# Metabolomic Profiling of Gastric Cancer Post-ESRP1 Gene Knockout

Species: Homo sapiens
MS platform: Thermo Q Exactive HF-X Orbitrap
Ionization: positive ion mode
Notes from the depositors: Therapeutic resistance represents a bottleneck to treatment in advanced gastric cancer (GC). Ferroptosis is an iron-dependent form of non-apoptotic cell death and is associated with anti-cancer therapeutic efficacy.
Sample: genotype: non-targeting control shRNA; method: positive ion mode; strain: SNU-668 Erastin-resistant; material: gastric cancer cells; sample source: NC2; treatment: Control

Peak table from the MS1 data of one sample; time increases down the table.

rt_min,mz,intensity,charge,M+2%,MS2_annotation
0.42,226.9512,1.9e7,-,-,
0.43,146.1651,3.6e7,1,-,spermidine; C7H19N3 [M+H]+
0.43,164.9299,2.4e7,-,-,
0.43,142.9480,2.2e7,-,-,
0.44,180.9038,3.7e7,-,-,
0.44,122.9246,1.7e7,-,-,
0.44,196.8777,2.6e7,-,-,
0.45,112.8959,5.0e7,-,-,
0.45,96.9221,2.5e7,-,-,
0.45,228.0369,2.3e7,1,-,
0.45,244.0108,2.0e7,-,-,
0.45,114.8929,1.7e7,-,-,
0.46,206.0550,1.8e8,1,1,
0.46,188.1756,1.4e8,1,-,N1-Acetylspermidine; C9H21N3O [M+H]+
0.46,222.0289,1.2e8,1,7,C5H14NO4P [M+K]+
0.46,280.0915,5.2e7,1,-,Glycero-3-phosphocholine; C8H20NO6P [M+Na]+
0.46,296.0654,5.1e7,1,6,C8H20NO6P [M+K]+
0.46,171.1490,1.7e7,1,-,C9H19N2O+
0.47,104.1072,5.6e8,1,-,C5H14NO+
0.47,90.0553,6.8e7,1,-,
0.47,258.1096,5.0e7,1,-,
0.47,156.0766,3.5e7,1,-,histidine; C6H9N3O2 [M+H]+
0.47,105.1106,3.3e7,1,-,
0.47,147.0763,2.8e7,1,-,Glutamine; C5H10N2O3 [M+H]+
0.48,176.1028,1.2e8,1,-,Citrulline; C6H13N3O3 [M+H]+
0.48,214.0585,1.0e8,1,7,
0.48,148.0603,9.0e7,1,-,glutamic acid; C5H9NO4 [M+H]+
0.48,159.0763,6.8e7,1,-,
0.48,198.0847,6.3e7,1,-,Citrulline; C6H13N3O3 [M+Na]+
0.48,120.0656,4.3e7,1,-,C4H10NO3+
0.48,84.0812,3.8e7,-,-,
0.48,130.0498,2.9e7,1,-,
0.48,84.0448,1.7e7,-,-,
0.49,162.1123,1.5e8,1,-,C7H16NO3+
0.49,399.1435,1.8e7,1,4,S-adenosyl-L-methionine; C15H23N6O5S [M]+
0.49,122.0271,1.7e7,-,-,C3H7NO2S [M+H]+
0.50,116.0707,4.2e8,1,-,
0.50,132.0767,1.1e8,1,2,
0.50,203.1500,1.0e8,1,-,C8H19N4O2+
0.50,138.0524,2.8e7,1,-,
0.50,70.0656,2.8e7,1,-,
0.50,146.1174,2.3e7,1,-,C7H16NO2+
0.51,287.2435,4.9e7,1,-,
0.52,204.1228,1.1e8,1,-,Acetylcarnitine; C9H18NO4 [M]+
0.52,72.0813,2.6e7,-,-,
0.53,307.0432,3.8e7,1,8,
0.54,175.0015,6.9e7,1,8,
0.56,184.0731,2.0e8,1,1,C5H15NO4P+
0.56,150.0582,1.2e8,-,-,Methionine; C5H11NO2S [M+H]+
0.56,90.0553,4.5e7,-,-,
0.56,106.0501,2.0e7,1,-,
0.56,133.0607,1.8e7,-,-,
0.57,72.0813,7.2e7,1,-,
0.57,159.0276,4.8e7,1,-,
0.58,118.0863,2.8e8,1,-,
0.58,182.0810,6.0e7,1,2,C9H12NO3+
0.58,119.0897,1.6e7,1,-,
0.59,137.0456,2.2e8,-,-,
0.59,150.0581,1.7e8,-,-,Methionine; C5H11NO2S [M+H]+
0.59,84.0812,1.1e8,1,-,
0.59,133.0317,3.5e7,-,-,C5H9O2S+
0.59,308.0903,3.0e7,-,-,
0.59,98.9844,1.5e7,-,-,H4O4P+
0.67,121.1223,3.4e7,-,-,
0.69,118.0863,1.6e8,-,-,
0.69,150.0581,1.0e8,-,-,Methionine; C5H11NO2S [M+H]+
0.70,72.0812,4.3e7,-,-,
0.75,204.1227,6.2e7,1,-,Acetylcarnitine; C9H18NO4 [M]+
0.75,121.1223,2.9e7,-,-,
0.75,364.0643,1.7e7,1,-,
0.76,150.0581,2.4e8,1,4,
0.76,123.0553,1.0e8,-,-,C6H7N2O+
0.76,133.0317,5.3e7,1,5,C5H9O2S+
0.77,308.0903,7.5e7,1,4,
0.80,84.0812,1.1e8,1,-,
0.80,80.0499,1.6e7,-,-,
0.82,123.0553,1.6e8,1,-,C6H7N2O+
0.83,80.0499,1.9e7,-,-,
0.87,132.1018,2.2e8,-,-,C6H14NO2+
0.87,84.0811,1.1e8,-,-,
0.87,86.0968,6.3e7,-,-,
0.88,137.0456,5.6e8,1,-,
0.88,159.0275,5.0e7,1,-,
0.89,84.0812,1.1e8,-,-,
0.90,175.0014,5.8e7,1,8,
0.92,86.0968,9.2e7,-,-,
0.92,84.0812,1.2e8,1,-,
0.96,80.0499,1.8e7,-,-,
0.98,121.1223,1.8e7,-,-,
0.99,153.0405,2.7e7,1,-,
1.01,121.1223,1.8e7,-,-,
1.06,136.0756,4.4e7,1,-,C8H10NO+
1.06,86.0968,2.3e8,1,-,
1.06,182.0809,1.7e8,1,-,C9H12NO3+
1.06,165.0544,3.5e7,1,-,
1.06,123.0441,2.0e7,1,-,
1.08,132.1018,7.7e8,1,1,C6H14NO2+
1.09,86.0968,2.2e8,1,-,
1.13,86.0969,1.6e8,-,-,
1.13,80.0499,1.6e7,-,-,
1.17,132.1018,7.6e8,-,-,C6H14NO2+
1.23,84.0812,1.0e8,-,-,
1.26,80.0499,1.7e7,-,-,
1.29,84.0812,9.8e7,-,-,
1.29,121.1223,2.0e7,-,-,
1.29,80.0499,1.7e7,-,-,
1.33,137.0456,2.2e8,1,-,
1.34,269.0874,4.6e7,1,-,C10H12N4O5 [M+H]+
1.34,307.0432,4.5e7,1,7,
1.34,291.0693,2.8e7,1,-,
1.34,189.1231,1.5e7,1,-,
1.35,84.0812,9.2e7,-,-,
1.41,84.0812,1.0e8,-,-,
1.41,121.1224,3.3e7,-,-,
1.46,84.0812,1.0e8,-,-,
1.46,121.1224,3.6e7,-,-,
1.50,125.1122,2.3e7,-,-,
1.51,120.0809,3.9e7,-,-,C8H10N+
1.53,84.0812,9.5e7,-,-,
1.55,121.1224,3.4e7,1,-,
1.57,84.0812,1.0e8,-,-,
1.58,128.0192,1.7e7,-,-,
1.60,120.0808,1.9e8,-,-,C8H10N+
1.60,121.1223,3.2e7,-,-,
1.62,80.0499,1.9e7,-,-,
1.63,171.1174,4.7e8,1,-,
1.63,125.1121,2.2e8,1,-,
1.63,124.1059,3.0e7,-,-,
1.64,107.0795,1.6e7,1,-,
1.67,126.1155,1.9e7,-,-,
1.68,166.0860,8.1e8,1,-,C9H12NO2+
1.68,80.0499,1.9e7,-,-,
1.69,120.0808,4.7e8,1,-,C8H10N+
1.69,103.0545,5.7e7,-,-,
1.69,121.0842,4.4e7,1,-,
1.70,95.0494,1.5e7,1,-,
1.71,84.0812,1.1e8,-,-,
1.77,125.1122,5.2e7,-,-,
1.78,128.0192,1.9e7,-,-,
1.80,84.0812,1.1e8,-,-,
1.81,121.1223,3.2e7,-,-,
1.84,128.0192,2.1e7,-,-,
1.85,84.0812,1.0e8,-,-,
1.88,128.0192,2.1e7,-,-,
1.90,80.0499,2.0e7,-,-,
1.95,84.0812,1.0e8,-,-,
1.96,137.0457,3.5e7,-,-,
1.96,121.1224,2.7e7,-,-,
1.97,128.0192,2.2e7,-,-,
1.97,80.0499,1.9e7,-,-,
2.01,121.1224,2.6e7,-,-,
2.03,128.0192,2.3e7,-,-,
2.07,80.0499,2.0e7,-,-,
2.11,128.0192,2.3e7,-,-,
2.11,121.1223,2.2e7,-,-,
2.17,84.0812,1.2e8,1,-,
2.17,80.0499,2.3e7,-,-,
2.17,121.1224,1.9e7,-,-,
2.18,82.5375,2.5e7,-,-,
2.18,128.0192,2.2e7,-,-,
2.18,137.0457,3.6e7,-,-,
2.20,84.0812,1.3e8,-,-,
2.22,84.0812,1.3e8,-,-,
2.23,137.0457,3.9e7,-,-,
2.23,80.0499,2.1e7,-,-,
2.23,121.1224,1.8e7,-,-,
2.25,128.0192,2.2e7,-,-,
2.25,80.0500,2.0e7,-,-,
2.30,137.0457,3.3e7,-,-,
2.33,84.0812,1.3e8,-,-,
2.34,128.0193,2.1e7,-,-,
2.34,94.0454,1.7e7,-,-,
2.36,232.1540,5.8e7,1,1,C11H22NO4+
2.36,82.5376,3.5e7,-,-,
2.40,220.1176,2.1e7,1,-,pantothenic acid; C9H17NO5 [M+H]+
2.42,82.5376,3.1e7,-,-,
2.42,121.1224,2.0e7,-,-,
2.42,132.1018,1.9e7,-,-,C6H14NO2+
2.42,94.0455,1.7e7,-,-,
2.44,137.0457,2.9e7,-,-,
2.44,128.0193,2.3e7,-,-,
2.44,121.1224,2.5e7,-,-,
2.45,84.0812,1.5e8,-,-,
2.46,247.1284,2.8e7,1,1,C10H19N2O5+
2.47,151.0351,2.5e7,-,-,
2.47,94.0454,1.8e7,-,-,
2.48,80.0499,2.4e7,-,-,
2.51,137.0457,2.7e7,-,-,
2.52,128.0192,2.4e7,-,-,
2.52,121.1224,2.4e7,-,-,
2.52,94.0454,1.7e7,-,-,
2.58,128.0193,2.5e7,-,-,
2.59,82.5375,3.9e7,-,-,
2.63,84.0812,1.7e8,1,-,
2.64,121.1224,3.0e7,-,-,
2.65,94.0455,2.2e7,1,-,
2.67,188.0704,2.7e8,1,-,
2.67,205.0969,2.3e8,1,1,Tryptophan; C11H12N2O2 [M+H]+
2.67,146.0599,2.2e7,1,-,
2.67,144.0806,1.5e7,1,-,
2.68,82.5375,4.0e7,-,-,
2.68,128.0192,2.7e7,-,-,
2.68,94.0454,2.0e7,-,-,
2.69,84.0812,2.1e8,1,-,
2.71,154.0415,1.4e9,1,34,C8H9ClN+
2.71,298.0960,2.5e7,1,-,5'-methylthioadenosine; C11H15N5O3S [M+H]+
2.72,200.0470,3.1e9,1,34,Fenclonine; C9H10ClNO2 [M+H]+
2.72,118.0652,1.4e8,1,-,C8H8N+
2.72,119.0730,7.1e7,1,-,
2.72,91.0545,3.5e7,1,-,
2.72,141.0099,2.4e7,1,40,C7H6ClO+
2.72,117.0574,2.2e7,1,-,
2.72,137.0151,1.6e7,-,-,
2.74,110.0088,1.6e7,-,-,
2.75,121.1223,3.5e7,-,-,
2.76,119.0732,2.8e7,-,-,
2.76,82.0655,1.7e7,-,-,
2.77,84.0811,2.0e8,-,-,
2.78,118.0652,3.7e7,-,-,C8H8N+
2.78,110.0088,1.7e7,-,-,
2.79,94.0454,2.3e7,-,-,
2.80,227.1750,3.5e7,1,-,C12H23N2O2+
2.81,121.1224,3.0e7,-,-,
2.83,84.0812,2.0e8,-,-,
2.83,82.5375,5.2e7,-,-,
2.83,128.0192,3.0e7,-,-,
2.83,80.0499,2.8e7,-,-,
2.84,82.0656,1.8e7,-,-,
2.85,110.0089,1.7e7,-,-,
2.88,121.1224,3.0e7,-,-,
2.90,82.0656,1.6e7,-,-,
2.91,84.0813,2.0e8,1,-,
2.91,110.0089,1.8e7,-,-,
2.93,128.0193,3.0e7,-,-,
2.93,94.0454,3.0e7,1,-,
2.95,156.0386,2.2e7,-,-,
2.96,114.0915,1.8e8,1,-,
2.96,110.0090,1.8e7,-,-,
2.98,151.0351,4.8e7,-,-,
2.99,84.0812,2.1e8,-,-,
2.99,82.5375,5.3e7,-,-,
2.99,82.0656,1.8e7,-,-,
3.00,121.1224,3.1e7,-,-,
3.03,84.0812,2.1e8,1,-,
3.04,114.0915,1.4e8,-,-,
3.04,82.0656,1.7e7,-,-,
3.05,128.0192,3.1e7,-,-,
3.08,121.1224,2.6e7,-,-,
3.09,110.0089,1.8e7,-,-,
3.10,84.0812,2.1e8,1,-,
3.10,82.5375,5.9e7,-,-,
3.10,80.0499,3.0e7,-,-,
3.15,82.5375,5.7e7,-,-,
3.15,94.0454,3.9e7,-,-,
3.15,110.0089,1.8e7,-,-,
3.15,84.0812,2.1e8,-,-,
3.15,82.0656,1.8e7,-,-,
3.19,121.1224,2.9e7,-,-,
3.21,110.0089,1.9e7,-,-,
3.22,128.0193,3.1e7,-,-,
3.22,94.0454,3.8e7,-,-,
3.28,94.0455,4.2e7,-,-,
3.31,128.0193,3.3e7,-,-,
3.31,121.1224,2.8e7,-,-,
3.31,82.0656,1.8e7,-,-,
3.32,84.0812,2.1e8,1,-,
3.32,82.5376,6.1e7,-,-,
3.32,94.0454,4.6e7,-,-,
3.33,73.5323,1.5e7,-,-,
3.43,151.0351,5.9e7,-,-,
3.43,121.1224,2.6e7,-,-,
3.46,73.5323,1.6e7,-,-,
3.48,94.0454,5.1e7,-,-,
3.48,110.0089,2.0e7,-,-,
3.49,121.1224,2.9e7,-,-,
3.49,82.0656,1.8e7,-,-,
3.50,80.0500,2.9e7,-,-,
3.51,82.5375,7.4e7,-,-,
3.52,94.0454,5.3e7,-,-,
3.52,128.0193,3.4e7,-,-,
3.53,340.2588,1.4e8,1,2,
3.53,73.5323,1.7e7,-,-,
3.56,151.0351,6.5e7,-,-,
3.58,121.1224,2.8e7,-,-,
3.58,82.5375,7.2e7,-,-,
3.58,128.0193,3.4e7,-,-,
3.58,110.0089,2.3e7,-,-,
3.59,84.0812,2.1e8,-,-,
3.59,151.0351,6.8e7,-,-,
3.59,94.0454,5.2e7,-,-,
3.59,82.0656,1.8e7,-,-,
3.64,73.5323,1.8e7,-,-,
3.65,84.0812,2.2e8,-,-,
3.65,82.0656,1.8e7,-,-,
3.66,121.1224,2.7e7,-,-,
3.67,151.0351,7.1e7,-,-,
3.67,94.0454,5.9e7,-,-,
3.70,121.1224,2.9e7,-,-,
3.75,82.5376,7.0e7,-,-,
3.75,121.1224,2.7e7,-,-,
3.76,84.0812,2.2e8,-,-,
3.76,110.0089,2.2e7,-,-,
3.76,128.0193,3.3e7,-,-,
3.78,82.0656,1.7e7,-,-,
3.80,84.0812,2.3e8,-,-,
3.81,82.5375,7.6e7,-,-,
3.81,94.0454,6.5e7,-,-,
3.81,110.0089,2.3e7,-,-,
3.82,102.1280,1.6e7,-,-,
3.84,80.0499,3.2e7,-,-,
3.84,73.5323,2.0e7,-,-,
3.87,73.5323,1.9e7,-,-,
3.90,94.0454,6.6e7,-,-,
3.90,128.0192,3.5e7,-,-,
3.91,137.0457,1.8e7,-,-,
3.92,151.0351,7.8e7,-,-,
3.94,80.0499,3.0e7,-,-,
3.94,110.0089,2.4e7,-,-,
3.94,73.5323,2.1e7,-,-,
3.94,84.0812,2.1e8,1,-,
3.94,82.0656,1.8e7,-,-,
3.97,121.1223,2.9e7,-,-,
3.97,102.1280,1.8e7,-,-,
3.98,128.0192,3.5e7,-,-,
3.98,73.5323,1.9e7,-,-,
4.01,84.0812,2.5e8,1,-,
4.01,121.1224,2.9e7,-,-,
4.01,73.5323,2.2e7,-,-,
4.02,80.0499,2.9e7,-,-,
4.05,73.5323,2.2e7,-,-,
4.05,82.5375,8.9e7,-,-,
4.07,102.1280,1.8e7,-,-,
4.11,453.3424,9.9e7,1,4,C24H45N4O4+
4.12,128.0192,3.4e7,-,-,
4.12,82.5375,8.5e7,-,-,
4.12,82.0656,1.9e7,-,-,
4.15,73.5323,2.2e7,-,-,
4.15,84.0812,2.5e8,1,-,
4.15,121.1224,3.1e7,-,-,
4.16,82.5375,9.1e7,-,-,
4.16,110.0089,2.5e7,-,-,
4.19,84.0812,2.5e8,-,-,
4.19,128.0193,3.5e7,-,-,
4.19,110.0089,2.4e7,-,-,
4.19,82.0656,1.8e7,-,-,
4.21,82.5375,8.5e7,-,-,
4.23,102.1280,2.0e7,-,-,
4.24,151.0351,8.3e7,-,-,
4.25,94.0454,8.1e7,-,-,
4.25,128.0193,3.4e7,-,-,
4.25,121.1224,2.6e7,-,-,
4.27,82.0656,1.8e7,-,-,
4.29,84.0812,2.5e8,-,-,
4.30,94.0454,8.5e7,-,-,
4.30,80.0500,3.0e7,-,-,
4.31,123.0404,2.6e7,-,-,
4.31,82.0656,1.8e7,-,-,
4.32,84.0812,2.6e8,-,-,
4.33,121.1224,2.6e7,-,-,
4.35,82.5376,9.3e7,-,-,
4.37,121.1224,2.8e7,-,-,
4.39,151.0351,9.7e7,-,-,
4.40,94.0454,9.2e7,-,-,
4.42,94.0454,9.5e7,-,-,
4.42,73.5323,2.7e7,-,-,
4.42,110.0089,2.5e7,-,-,
4.42,82.0656,1.9e7,-,-,
4.42,103.5608,1.9e7,-,-,
4.44,128.0192,3.5e7,-,-,
4.44,121.1224,2.8e7,1,-,
4.46,151.0351,1.0e8,-,-,
4.48,128.0192,3.7e7,-,-,
4.48,82.0656,1.8e7,-,-,
4.49,82.5375,1.0e8,-,-,
4.51,84.0812,2.5e8,1,-,
4.52,151.0351,1.1e8,-,-,
4.52,82.5376,9.6e7,-,-,
4.52,128.0193,3.8e7,-,-,
4.53,94.0454,1.0e8,-,-,
4.53,121.1224,2.9e7,-,-,
4.53,110.0089,2.9e7,-,-,
4.53,142.0712,1.9e7,-,-,
4.53,100.0246,1.6e7,-,-,
4.54,82.0656,1.9e7,-,-,
4.58,95.0442,1.5e7,-,-,
4.61,94.0454,1.1e8,-,-,
4.62,82.0656,1.8e7,-,-,
4.64,128.0193,3.7e7,-,-,
4.64,110.0089,2.9e7,-,-,
4.65,151.0351,1.1e8,-,-,
4.65,103.5608,2.1e7,-,-,
4.65,73.5323,3.0e7,-,-,
4.65,83.5363,1.6e7,-,-,
4.66,84.0812,2.7e8,-,-,
4.68,82.0656,1.9e7,-,-,
4.68,94.0454,1.1e8,-,-,
4.68,100.0246,1.5e7,-,-,
4.74,80.0499,3.0e7,-,-,
4.74,102.1280,2.4e7,-,-,
4.76,151.0351,1.2e8,-,-,
